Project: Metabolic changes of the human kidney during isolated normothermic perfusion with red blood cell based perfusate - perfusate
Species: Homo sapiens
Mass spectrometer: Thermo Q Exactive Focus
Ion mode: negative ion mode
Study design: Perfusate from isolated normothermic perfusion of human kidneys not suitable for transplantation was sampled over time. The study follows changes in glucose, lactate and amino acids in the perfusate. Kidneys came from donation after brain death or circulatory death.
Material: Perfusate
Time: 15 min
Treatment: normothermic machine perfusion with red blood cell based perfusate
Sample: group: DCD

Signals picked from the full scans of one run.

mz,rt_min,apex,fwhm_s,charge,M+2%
162.842,3.56,7.3e5,95,-,-
98.967,3.61,5.1e5,123,-,-
405.132,3.62,1.4e6,31,1,-
148.028,3.62,7.2e6,33,1,34
174.964,3.62,5.9e5,14,1,35
96.970,3.63,1.4e6,124,-,-
407.128,3.64,4.1e5,28,1,-
160.935,3.64,1.8e6,115,-,-
159.939,3.64,5.2e5,113,-,-
165.019,3.69,9.6e5,54,1,-
131.071,3.73,1.2e6,22,1,-
261.087,3.76,3.5e5,28,-,-
175.047,3.91,4.4e5,31,-,-
134.895,3.93,2.0e7,140,-,-
136.891,3.93,5.8e6,135,-,-
135.894,3.93,2.1e6,135,-,-
137.892,3.93,5.4e5,62,-,-
132.900,3.94,1.1e6,135,-,-
113.055,3.99,8.2e5,31,-,-
119.947,4.00,4.4e5,63,-,-
112.051,4.02,1.9e7,32,-,-
146.966,4.04,1.9e6,90,-,-
178.051,4.29,2.8e6,48,-,-
109.040,4.33,3.9e5,403,-,-
115.007,4.42,9.9e5,312,-,-
103.040,4.52,3.9e5,50,-,-
194.906,4.63,1.0e6,79,-,-
112.985,4.63,3.0e5,254,-,-
267.073,4.91,2.0e6,51,1,-
89.002,5.39,3.1e5,8,-,-
170.082,5.41,3.5e5,49,-,-
146.983,5.45,4.5e5,70,-,-
89.047,5.46,3.3e5,9,-,-
89.002,5.47,3.1e5,11,-,-
185.012,5.50,4.0e5,56,-,-
187.042,5.50,3.0e7,44,-,-
186.045,5.50,7.0e6,44,-,-
179.056,5.50,3.8e6,50,-,-
201.038,5.50,1.7e6,47,-,-
376.110,5.51,4.6e5,54,1,-
188.045,5.52,1.9e6,43,1,2
90.027,5.54,3.4e6,53,-,-
91.028,5.54,6.5e5,55,1,-
89.047,5.54,3.2e5,4,-,-
89.024,5.59,9.8e7,55,-,-
115.021,5.61,3.4e5,63,-,-
147.092,5.71,1.1e6,415,-,-
158.072,5.71,9.2e5,445,1,-
186.103,5.71,2.2e6,357,-,-
171.027,5.71,9.7e5,73,-,-
269.087,5.72,6.5e5,61,1,-
214.135,5.72,3.3e5,453,-,-
364.096,6.03,7.3e5,40,1,-
263.103,6.36,1.3e6,44,1,-
103.040,6.71,8.0e5,46,-,-
243.899,6.81,3.5e5,53,-,-
160.935,6.86,3.8e5,136,-,-
170.046,7.07,4.5e5,38,-,-
115.007,7.37,8.0e5,131,-,-
277.073,7.43,7.2e5,45,-,-
278.981,7.63,1.0e6,50,-,-
215.033,7.65,7.2e6,47,1,32
186.103,7.70,1.6e6,202,-,-
225.061,7.70,5.3e5,40,-,-
222.076,7.70,3.9e5,44,-,-
367.105,7.75,8.9e5,29,-,-
242.051,7.76,3.7e6,51,-,-
101.024,7.79,6.7e5,65,-,-
359.119,7.79,5.3e5,37,-,-
179.056,7.84,8.9e6,62,-,-
161.045,7.84,1.0e6,61,-,-
143.035,7.84,6.6e5,60,1,-
113.024,7.88,6.1e5,60,-,-
180.059,7.88,5.8e5,57,-,-
239.077,7.93,5.6e6,59,1,-
246.121,7.94,4.1e5,55,1,-
135.971,7.96,3.9e5,257,-,-
84.009,7.96,3.5e5,82,-,-
369.120,7.96,2.3e6,38,-,-
186.100,8.00,3.5e5,52,-,-
368.124,8.01,5.7e5,37,-,-
167.021,8.02,4.2e6,15,1,-
237.077,8.12,2.2e6,20,1,-
266.088,8.13,4.4e5,30,-,-
271.103,8.15,6.4e5,26,-,-
217.048,8.18,1.3e7,39,1,-
181.071,8.23,4.6e7,33,1,-
244.067,8.23,8.9e6,35,1,2
241.093,8.23,5.0e6,30,-,-
219.045,8.23,4.1e6,38,-,-
163.061,8.23,4.4e5,30,-,-
363.150,8.23,3.2e5,21,-,-
146.046,8.26,8.6e5,13,1,-
242.096,8.29,4.4e5,30,-,-
308.098,8.30,7.7e5,7,1,-
183.075,8.30,5.3e5,33,-,-
279.089,8.30,5.1e5,41,-,-
128.035,8.31,1.4e7,8,1,1
227.960,8.31,3.7e5,8,-,-
371.136,8.32,9.4e6,23,-,-
310.114,8.32,4.5e6,8,1,-
370.140,8.32,2.4e6,21,-,-
227.077,8.32,4.9e5,18,1,-
280.997,8.32,4.9e5,31,-,-
372.139,8.34,1.2e6,23,-,-
164.071,8.40,1.0e6,38,-,-
171.066,8.40,4.7e5,9,1,-
367.135,8.40,6.9e5,8,-,-
185.056,8.43,3.8e6,10,1,1
285.045,8.46,5.8e5,68,-,-
103.003,8.47,6.2e5,17,-,-
130.087,8.62,4.0e6,27,-,-
123.021,8.70,4.6e5,31,-,-
136.863,8.81,3.4e5,145,-,-
132.868,8.84,1.5e6,157,-,-
134.865,8.84,1.4e6,136,-,-
203.082,8.90,5.5e5,14,1,-
128.035,8.96,3.0e6,13,1,1
176.093,9.01,3.7e5,19,-,-
185.056,9.29,8.8e5,15,1,-
180.066,9.48,9.4e5,15,-,-
116.072,9.49,1.0e6,19,1,-
124.007,9.55,1.8e6,14,1,5
114.056,9.66,5.3e5,15,1,-
146.966,9.74,1.9e6,83,-,-
127.001,9.77,7.1e5,57,-,-
172.958,9.82,3.8e5,98,-,-
105.019,9.85,4.1e5,21,-,-
146.046,9.87,2.0e6,79,1,-
141.017,9.90,1.3e7,109,-,-
156.991,9.90,5.3e5,104,-,-
142.020,9.92,6.3e5,100,-,-
105.019,9.95,4.6e5,22,-,-
135.030,10.00,3.4e5,3,-,-
135.030,10.02,3.2e5,3,-,-
234.976,10.09,4.2e5,69,1,-
123.021,10.12,1.0e6,29,1,-
179.056,10.14,1.4e6,22,1,-
215.033,10.14,3.4e5,20,1,-
239.077,10.16,1.4e6,18,1,2
242.051,10.18,5.9e5,20,-,-
105.019,10.24,3.6e5,3,-,-
135.030,10.31,3.2e5,8,-,-
105.019,10.32,3.5e5,31,-,-
135.030,10.39,3.2e5,2,-,-
88.040,10.43,1.3e6,15,-,-
193.035,10.48,1.1e6,21,1,1
159.077,10.48,4.0e5,20,-,-
118.051,10.48,6.1e5,16,1,-
187.097,10.73,4.6e5,12,-,-
165.019,10.78,3.2e6,45,1,-
121.029,10.78,5.2e5,91,1,-
247.990,10.78,3.2e5,77,-,-
194.906,10.78,1.1e6,49,-,-
145.062,10.79,7.3e6,15,-,-
127.051,10.80,3.8e5,13,-,-
195.051,10.81,1.5e6,7,1,1
232.046,10.81,4.0e5,10,-,-
194.915,10.81,3.7e5,5,-,-
349.003,10.84,4.2e5,3,-,-
146.065,10.84,4.0e5,15,-,-
104.035,10.85,4.1e5,15,-,-
715.212,10.89,4.4e5,12,1,10
173.009,10.90,1.2e7,13,1,1
129.019,10.90,3.5e6,13,1,-
85.029,10.90,4.8e5,13,-,-
111.009,10.90,3.9e5,14,1,-
103.003,10.90,3.3e5,36,-,-
723.198,10.90,6.2e5,12,-,-
457.029,10.90,5.4e5,15,-,-
352.996,10.91,1.6e6,11,1,-
354.993,10.93,8.9e5,11,1,63
94.990,10.95,7.9e5,24,-,-
173.496,10.95,5.1e5,11,-,-
348.001,10.96,1.8e7,12,-,-
357.103,10.97,2.7e7,20,1,3
350.001,10.97,6.3e5,12,-,-
173.995,10.99,1.1e6,12,-,-
172.998,11.02,2.7e6,13,-,-
347.002,11.03,1.3e7,13,-,-
348.998,11.03,5.7e6,12,-,-
157.091,11.03,5.7e6,10,-,-
146.046,11.03,4.9e6,12,1,1
455.071,11.03,4.6e6,6,1,2
351.997,11.03,3.8e5,11,-,-
133.014,11.03,3.1e5,10,-,-
350.995,11.03,6.4e5,12,-,-
128.035,11.03,3.9e5,41,-,-
156.085,11.04,6.6e5,9,-,-
389.050,11.06,3.5e6,12,-,-
174.898,11.06,9.1e5,4,-,-
128.035,11.07,3.2e5,13,-,-
174.898,11.09,1.1e6,2,-,-
391.008,11.10,1.1e6,17,1,3
390.054,11.10,3.7e5,14,-,-
96.960,11.11,2.6e6,13,-,-
313.052,11.14,5.4e6,8,1,12
215.067,11.14,1.1e6,11,-,-
426.997,11.14,3.6e5,9,1,-
156.022,11.14,1.6e6,8,2,-
164.011,11.15,1.9e7,14,1,-
158.939,11.15,5.2e5,24,-,-
87.009,11.15,1.1e6,47,-,-
133.050,11.15,5.7e5,38,-,-
291.083,11.16,4.1e7,15,1,2
329.030,11.16,4.1e7,13,1,-
333.022,11.16,7.5e5,13,1,-
117.019,11.16,6.1e5,14,1,-
174.898,11.17,1.2e6,15,-,-
464.991,11.18,4.1e5,18,1,99
172.901,11.19,1.3e6,19,-,-
112.985,11.22,5.2e5,225,-,-
128.951,11.22,4.4e5,11,-,-
164.513,11.23,2.1e6,14,-,-
166.008,11.23,3.8e5,13,-,-
329.531,11.24,4.3e5,10,-,-
307.554,11.24,3.1e5,14,-,-
331.034,11.25,6.0e5,13,-,-
145.050,11.25,5.7e5,12,1,-
659.066,11.25,3.2e5,11,-,-
351.011,11.25,5.4e5,13,-,-
616.115,11.25,4.8e5,14,-,-
120.038,11.26,9.3e5,272,-,-
416.095,11.31,3.5e5,11,2,-
346.099,11.37,1.1e7,85,-,-
387.997,11.37,4.5e5,11,1,4
288.072,11.38,1.7e7,12,1,2
270.062,11.39,4.0e5,11,1,-
563.182,11.41,4.9e6,11,1,6
286.078,11.41,4.1e6,67,1,-
503.161,11.41,2.4e6,10,1,5
177.040,11.41,3.2e5,34,-,-
389.060,11.49,5.7e5,9,-,-
289.104,11.50,3.8e6,11,1,-
387.080,11.53,3.2e5,8,1,-
194.906,11.56,9.4e5,7,-,-
94.980,11.56,1.5e6,70,-,-
174.947,11.56,7.2e5,7,-,-
175.061,11.56,6.3e5,17,1,-
78.959,11.57,8.0e5,7,-,-
455.081,11.57,4.8e5,9,1,-
196.895,11.58,1.9e6,6,-,-
366.044,11.58,9.9e5,10,1,-
194.946,11.58,9.9e5,7,-,-
96.969,11.58,1.1e7,13,-,-
180.900,11.58,8.3e5,5,-,-
227.005,11.58,4.0e5,115,-,-
88.988,11.65,2.3e6,12,-,-
272.933,11.65,4.2e6,10,-,-
272.924,11.65,8.6e5,26,-,-
235.973,11.65,3.4e5,7,-,-
78.956,11.68,3.4e5,3,-,-
174.893,11.69,1.8e6,3,-,-
406.840,11.69,1.2e6,14,-,-
465.068,11.70,4.0e5,9,-,-
372.889,11.70,3.3e5,11,-,-
448.897,11.70,2.2e6,9,-,-
78.958,11.70,2.0e6,4,-,-
533.067,11.71,1.8e6,15,1,-
372.902,11.71,1.6e6,25,-,-
407.838,11.71,1.0e6,12,-,-
291.083,11.71,7.3e5,15,-,-
408.835,11.71,4.9e5,10,-,-
256.947,11.71,4.0e5,18,-,-
351.100,11.71,3.9e5,12,-,-
80.974,11.71,2.0e6,9,-,-
290.897,11.71,1.2e6,20,-,-
203.415,11.71,9.9e5,14,-,-
291.895,11.71,7.8e5,19,-,-
583.802,11.71,4.8e5,10,-,-
174.906,11.71,3.4e5,3,-,-
350.743,11.72,5.1e5,3,-,-
185.941,11.72,4.5e5,12,-,-
175.006,11.73,5.0e5,9,-,-
526.884,11.73,4.4e7,13,1,-
192.023,11.73,7.8e5,18,-,-
374.866,11.73,3.9e5,17,-,-
78.958,11.74,2.2e6,8,-,-
887.319,11.74,4.6e5,8,-,-
966.785,11.74,4.5e5,3,1,-
975.297,11.74,3.2e5,3,-,-
191.019,11.75,1.1e7,17,-,-
80.974,11.75,2.3e6,2,-,-
202.916,11.75,8.0e5,13,-,-
158.950,11.76,1.4e6,19,-,-
643.409,11.76,3.9e5,11,-,-
350.920,11.76,3.1e8,16,1,-
878.805,11.76,1.6e6,10,-,-
614.865,11.76,1.1e6,10,-,-
702.846,11.77,6.5e6,12,1,4
174.895,11.77,2.2e6,7,-,-
731.390,11.77,5.5e5,10,-,-
292.892,11.77,4.8e5,20,-,-
582.803,11.77,4.7e5,11,-,-
799.338,11.77,4.0e5,6,-,-
156.893,11.77,3.7e5,13,-,-
175.020,11.77,1.9e6,4,-,-
175.959,11.78,1.1e7,20,-,-
432.903,11.78,4.4e5,14,-,-
203.914,11.78,3.4e5,15,-,-
726.791,11.79,6.4e5,17,-,-
358.905,11.79,6.0e5,17,-,-
759.934,11.79,3.4e5,17,-,-
350.746,11.79,5.4e5,9,-,-
174.956,11.80,9.3e8,20,-,-
156.946,11.80,1.4e8,20,1,-
176.960,11.80,1.1e7,19,-,-
528.888,11.80,1.5e6,13,-,-
200.953,11.80,8.4e5,20,-,-
352.924,11.81,7.2e6,16,-,-
78.958,11.81,2.3e6,3,-,-
790.826,11.81,1.6e6,10,-,-
907.350,11.81,4.7e5,12,-,-
138.935,11.81,3.6e5,15,-,-
256.938,11.81,1.1e6,13,-,-
252.934,11.81,7.6e5,20,-,-
550.829,11.81,6.9e5,13,-,-
460.860,11.81,5.1e5,8,-,-
426.020,11.81,3.7e5,15,-,-
450.875,11.81,3.1e5,12,-,-
638.005,11.82,1.1e6,21,1,-
464.036,11.83,6.5e5,23,-,-
548.866,11.83,7.4e5,17,-,-
819.370,11.83,5.4e5,12,1,-
713.835,11.83,3.1e5,10,-,-
444.031,11.84,1.5e6,21,-,-
583.974,11.84,8.1e5,20,-,-
78.958,11.86,1.9e6,6,-,-
275.881,11.87,4.9e5,31,-,-
392.876,11.88,2.7e6,22,1,5
234.923,11.88,1.7e6,20,-,-
372.879,11.88,4.1e5,5,-,-
462.042,11.88,3.5e6,31,1,-
78.958,11.90,1.5e6,5,-,-
274.881,11.91,3.7e6,36,-,-
284.897,11.92,4.8e5,17,-,-
332.910,11.92,3.7e5,20,-,-
78.958,11.93,1.3e6,5,-,-
175.021,11.95,3.4e5,3,-,-
78.958,11.98,1.2e6,4,-,-
174.895,11.99,1.1e6,1,-,-
78.958,12.02,9.7e5,3,-,-
305.875,12.04,4.3e5,13,1,-
78.958,12.07,9.4e5,7,-,-
564.840,12.10,1.6e6,14,-,-
388.876,12.12,7.0e6,17,1,-
78.959,12.13,5.1e5,4,-,-
390.873,12.15,4.2e5,18,-,-
175.020,12.17,4.4e5,2,-,-
602.795,12.18,4.1e5,14,1,-
499.998,12.18,3.9e5,17,-,-
212.912,12.19,1.9e7,18,1,1
312.887,12.21,3.7e5,15,-,-
272.933,12.21,3.6e6,18,-,-
310.889,12.21,2.9e6,14,-,-
426.832,12.21,1.4e6,15,1,-
214.910,12.21,1.3e6,18,-,-
308.900,12.21,9.8e5,16,-,-
78.958,12.21,7.1e5,4,-,-
254.967,12.21,3.8e5,15,-,-
156.990,12.24,3.2e7,19,1,8
464.788,12.24,3.1e5,12,-,-
82.030,12.25,5.8e5,42,-,-
78.959,12.26,5.6e5,4,-,-
444.076,12.27,5.1e5,17,-,-
158.970,12.28,8.0e5,16,-,-
137.996,12.28,8.3e5,17,-,-
142.975,12.28,4.1e5,18,-,-
78.958,12.29,6.2e5,11,-,-
175.020,12.30,4.5e5,2,-,-
174.892,12.32,4.0e5,3,-,-
448.814,12.33,3.6e5,6,-,-
129.019,12.33,3.1e5,24,1,-
191.019,12.34,9.3e6,7,1,1
291.083,12.34,1.6e6,3,1,2
410.858,12.35,1.4e6,8,1,7
121.029,12.35,4.7e5,16,-,-
174.895,12.35,4.6e5,8,-,-
548.866,12.35,4.1e5,6,-,-
175.020,12.36,3.3e5,7,-,-
165.019,12.36,1.8e6,11,1,-
147.030,12.36,3.4e5,8,-,-
239.016,12.37,8.5e5,2,1,-
175.060,12.37,8.0e5,5,-,-
133.014,12.37,3.1e5,5,-,-
195.051,12.37,3.9e5,5,-,-
140.971,12.37,3.1e5,1,-,-
372.902,12.39,5.2e6,18,1,-
294.915,12.39,4.7e6,9,1,6
432.840,12.39,8.7e5,8,1,7
316.897,12.39,7.5e5,8,-,-
196.983,12.39,7.1e5,9,-,-
238.994,12.39,1.7e6,11,-,-
376.918,12.41,1.0e6,9,1,8
278.986,12.41,7.5e5,10,-,-
262.955,12.41,6.6e5,10,-,-
398.900,12.41,3.7e5,10,-,-
514.843,12.41,3.6e5,8,-,-
360.988,12.45,4.4e5,10,1,-
458.921,12.45,4.1e5,9,-,-
